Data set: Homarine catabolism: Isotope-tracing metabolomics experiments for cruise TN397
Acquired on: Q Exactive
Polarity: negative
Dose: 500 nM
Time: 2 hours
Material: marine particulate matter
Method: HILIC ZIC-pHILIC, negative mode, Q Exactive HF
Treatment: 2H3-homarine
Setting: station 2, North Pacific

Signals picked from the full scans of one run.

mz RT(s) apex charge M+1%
61.0270 98 1.3e5 - -
212.2354 98 9.0e4 - -
261.1275 98 8.1e4 - -
227.1073 99 2.2e5 - -
171.1018 99 1.9e5 - -
323.1865 99 9.1e4 - -
228.0695 99 8.1e4 - -
93.0276 99 6.6e4 - -
248.7661 99 6.4e4 - -
95.9749 99 6.2e4 - -
263.1401 99 6.2e4 - -
229.1555 100 1.9e5 - -
145.0861 100 1.3e5 - -
61.0365 100 1.3e5 - -
202.0730 100 1.2e5 - -
185.0271 100 1.0e5 - -
329.1243 100 8.1e4 - -
239.1127 100 5.2e4 - -
227.0922 101 1.5e5 - -
300.1818 102 1.8e5 - -
61.9981 102 1.6e5 - -
112.9844 102 1.5e5 - -
213.9634 102 8.6e4 - -
293.1760 102 7.1e4 - -
128.0342 102 5.6e4 - -
122.0348 103 5.0e5 - -
129.0547 103 2.3e5 - -
129.0295 103 5.2e4 - -
78.9177 103 4.8e4 - -
117.0909 104 1.1e5 - -
125.0597 104 5.9e4 - -
147.0837 105 8.0e4 - -
83.0319 105 3.9e4 - -
114.9351 106 7.7e4 - -
255.0873 107 3.1e5 - -
116.9332 107 3.9e4 - -
224.9848 108 1.4e5 - -
96.0443 108 7.1e4 - -
178.0725 108 5.5e4 - -
66.0165 108 5.4e4 - -
165.0405 108 4.3e4 - -
137.0234 109 2.0e5 - -
107.0491 109 7.9e4 - -
160.0835 109 6.4e4 - -
199.0065 109 5.4e4 - -
187.1333 109 4.6e4 - -
146.0237 109 4.1e4 - -
119.0486 109 5.1e4 - -
169.0135 109 4.6e4 - -
233.0371 110 7.6e4 - -
179.0342 110 6.7e4 - -
243.0998 110 6.0e4 - -
163.0391 111 1.4e5 - -
169.0863 111 6.4e4 - -
223.0609 111 4.0e4 - -
93.0334 112 4.9e5 1 8
171.0113 112 4.2e5 - -
305.1243 112 1.6e5 - -
111.0440 112 7.0e4 - -
227.2015 112 5.9e4 - -
375.1294 112 5.6e4 - -
78.9177 112 5.5e4 - -
61.0053 112 5.4e4 - -
149.0541 112 5.2e4 - -
187.0977 112 4.5e4 - -
76.9868 113 3.7e5 - -
138.0186 113 2.0e5 - -
125.0709 113 5.8e4 - -
215.0926 113 4.8e4 - -
189.0887 113 4.7e4 - -
200.0572 113 4.1e4 - -
98.9546 114 3.3e5 - -
239.1399 114 8.1e4 - -
80.0242 114 7.6e4 - -
179.0568 114 5.8e4 - -
241.0717 114 5.3e4 - -
115.0138 114 5.1e4 - -
165.0185 114 5.1e4 - -
222.9695 114 4.6e4 - -
219.0520 115 2.6e5 - -
147.0553 115 5.2e4 - -
91.0388 115 4.8e4 - -
99.0076 115 4.8e4 - -
137.0539 115 3.9e4 - -
131.0703 116 2.1e5 - -
160.0620 116 1.3e5 - -
169.0504 116 8.9e4 - -
210.0781 116 8.0e4 - -
191.0567 116 4.3e4 - -
89.0133 117 2.9e5 - -
146.0714 117 2.6e5 - -
135.0553 117 1.5e5 - -
185.0823 117 1.3e5 - -
117.0196 117 1.2e5 - -
213.0889 117 1.2e5 - -
134.0587 117 9.5e4 - -
146.0543 117 8.8e4 - -
187.0730 117 7.5e4 - -
108.0443 117 7.2e4 - -
196.0622 117 6.7e4 - -
131.0433 117 5.5e4 - -
97.0507 117 5.0e4 - -
113.0597 117 4.9e4 - -
61.0269 118 1.1e5 - -
204.0885 118 6.9e4 - -
149.0823 119 1.0e5 - -
157.0861 119 8.9e4 - -
188.0571 119 7.3e4 - -
85.0031 119 6.9e4 - -
93.0195 119 6.6e4 - -
159.0303 119 5.0e4 - -
107.0603 119 5.0e4 - -
139.0615 119 4.8e4 - -
245.1029 120 1.6e5 - -
141.0183 120 8.1e4 - -
293.1508 120 6.7e4 - -
143.0353 120 6.5e4 - -
196.0280 120 6.3e4 - -
211.0733 120 5.3e4 - -
154.0864 121 1.1e5 - -
173.1175 121 7.7e4 - -
109.0647 121 6.6e4 - -
122.0542 121 5.5e4 - -
178.0728 121 4.3e4 - -
473.2823 121 4.0e4 - -
92.0129 121 3.8e4 - -
134.8936 122 5.2e4 - -
114.0549 123 5.7e4 - -
115.0389 124 1.8e5 - -
119.0351 124 8.2e4 - -
243.0995 124 7.0e4 - -
228.0887 124 5.5e4 - -
170.0463 124 5.1e4 - -
118.0399 125 5.0e5 1 9
183.0667 125 1.0e5 - -
225.0890 125 8.7e4 - -
174.0665 125 8.4e4 - -
143.0351 125 6.5e4 - -
137.0710 125 4.4e4 - -
80.0106 125 4.2e4 - -
336.3275 126 8.7e4 - -
61.0268 126 8.6e4 - -
164.8990 126 7.2e4 - -
99.0552 126 6.6e4 - -
149.0540 126 3.8e4 - -
92.0247 127 4.9e5 - -
93.0334 127 4.2e5 - -
162.9020 127 1.5e5 - -
105.0545 127 1.0e5 - -
221.1544 127 5.8e4 - -
193.1075 128 2.4e5 - -
151.0391 128 9.3e4 - -
157.0113 128 5.2e4 - -
200.0570 128 4.6e4 - -
122.0348 129 3.9e5 - -
117.0195 129 8.0e4 - -
100.0028 129 7.1e4 - -
151.0503 129 6.2e4 - -
235.1088 129 6.2e4 - -
178.0612 129 5.2e4 - -
120.0191 130 1.0e5 - -
134.0588 130 6.2e4 - -
187.0731 130 5.1e4 - -
229.0841 130 4.0e4 - -
165.0405 130 4.0e4 - -
134.0543 130 3.9e4 - -
115.0290 131 7.2e4 - -
199.0732 132 7.2e4 - -
112.0141 132 4.2e4 - -
199.0608 132 2.2e5 - -
156.9956 132 7.8e4 - -
197.0822 132 4.7e4 - -
131.0433 132 4.4e4 - -
103.0290 132 4.3e4 - -
116.0342 132 4.0e4 - -
178.0727 132 3.9e4 - -
139.9370 133 3.8e4 - -
93.0002 134 3.0e5 - -
74.9895 134 2.6e5 - -
201.1240 134 2.3e5 - -
92.0205 134 2.0e5 - -
93.0177 134 1.3e5 - -
283.1187 134 9.4e4 - -
91.9559 134 7.1e4 - -
152.9854 135 8.0e4 - -
114.9350 135 8.0e4 - -
238.1274 135 6.4e4 - -
336.3271 135 6.1e4 - -
152.0342 135 4.3e4 - -
208.1100 136 3.7e5 2 30
159.1017 136 1.2e5 - -
193.0724 136 6.2e4 - -
132.0193 136 4.2e4 - -
81.0446 137 5.6e5 - -
187.0609 137 2.4e5 - -
117.0546 137 2.3e5 - -
111.0076 137 2.1e5 - -
173.0451 137 2.0e5 - -
231.1347 137 1.4e5 - -
245.0665 137 1.3e5 - -
